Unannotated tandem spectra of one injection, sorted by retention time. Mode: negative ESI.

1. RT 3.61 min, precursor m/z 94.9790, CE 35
tall (above 30% of base peak) | 76.968, 94.979

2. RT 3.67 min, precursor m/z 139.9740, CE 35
tall (above 30% of base peak) | 73.028, 113.934, 85.029
medium (5-30%) | 93.080, 130.992

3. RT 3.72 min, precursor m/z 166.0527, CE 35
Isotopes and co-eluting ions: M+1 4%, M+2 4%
tall (above 30% of base peak) | 81.951
medium (5-30%) | 100.038, 79.955
short (below 5%) | 123.047

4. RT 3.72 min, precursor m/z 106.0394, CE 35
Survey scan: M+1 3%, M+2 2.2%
tall (above 30% of base peak) | 106.039
medium (5-30%) | 65.013, 64.018
short (below 5%) | 87.963

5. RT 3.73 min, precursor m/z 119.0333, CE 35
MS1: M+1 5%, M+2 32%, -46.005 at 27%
tall (above 30% of base peak) | 119.033, 72.992
medium (5-30%) | 75.007, 73.028

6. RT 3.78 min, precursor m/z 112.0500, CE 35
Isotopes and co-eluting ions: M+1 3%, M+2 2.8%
tall (above 30% of base peak) | 112.050
short (below 5%) | 91.929, 97.120

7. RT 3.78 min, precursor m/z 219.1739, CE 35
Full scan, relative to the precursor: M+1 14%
tall (above 30% of base peak) | 219.174
medium (5-30%) | 157.076
short (below 5%) | 73.028, 61.987, 131.044, 123.004, 209.202, 85.938, 78.089

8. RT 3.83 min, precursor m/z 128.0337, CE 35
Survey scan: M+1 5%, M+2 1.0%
tall (above 30% of base peak) | 128.034
short (below 5%) | 82.028, 84.044

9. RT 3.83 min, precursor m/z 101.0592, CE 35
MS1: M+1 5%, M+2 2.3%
tall (above 30% of base peak) | 101.059
medium (5-30%) | 56.994, 60.992
short (below 5%) | 64.668, 75.535, 58.172, 50.556

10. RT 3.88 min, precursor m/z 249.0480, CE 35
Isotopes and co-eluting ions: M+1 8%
tall (above 30% of base peak) | 61.987
medium (5-30%) | 137.022, 93.033, 164.070
short (below 5%) | 101.064, 178.885

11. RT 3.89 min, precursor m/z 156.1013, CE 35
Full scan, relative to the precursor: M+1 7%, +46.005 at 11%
tall (above 30% of base peak) | 156.101
medium (5-30%) | 111.043, 112.022, 92.049
short (below 5%) | 73.966

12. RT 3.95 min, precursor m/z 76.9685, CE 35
tall (above 30% of base peak) | 76.968
short (below 5%) | 59.966

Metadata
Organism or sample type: Mus musculus
MS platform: Thermo Q Exactive Orbitrap
Sample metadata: material: placenta; method: HILIC, polarity switching, 13C-glucose tracing; genotype: wild type; chromatography: HILIC; SeQuant ZIC-HILIC (150 x 2.1mm,5um)
Dataset: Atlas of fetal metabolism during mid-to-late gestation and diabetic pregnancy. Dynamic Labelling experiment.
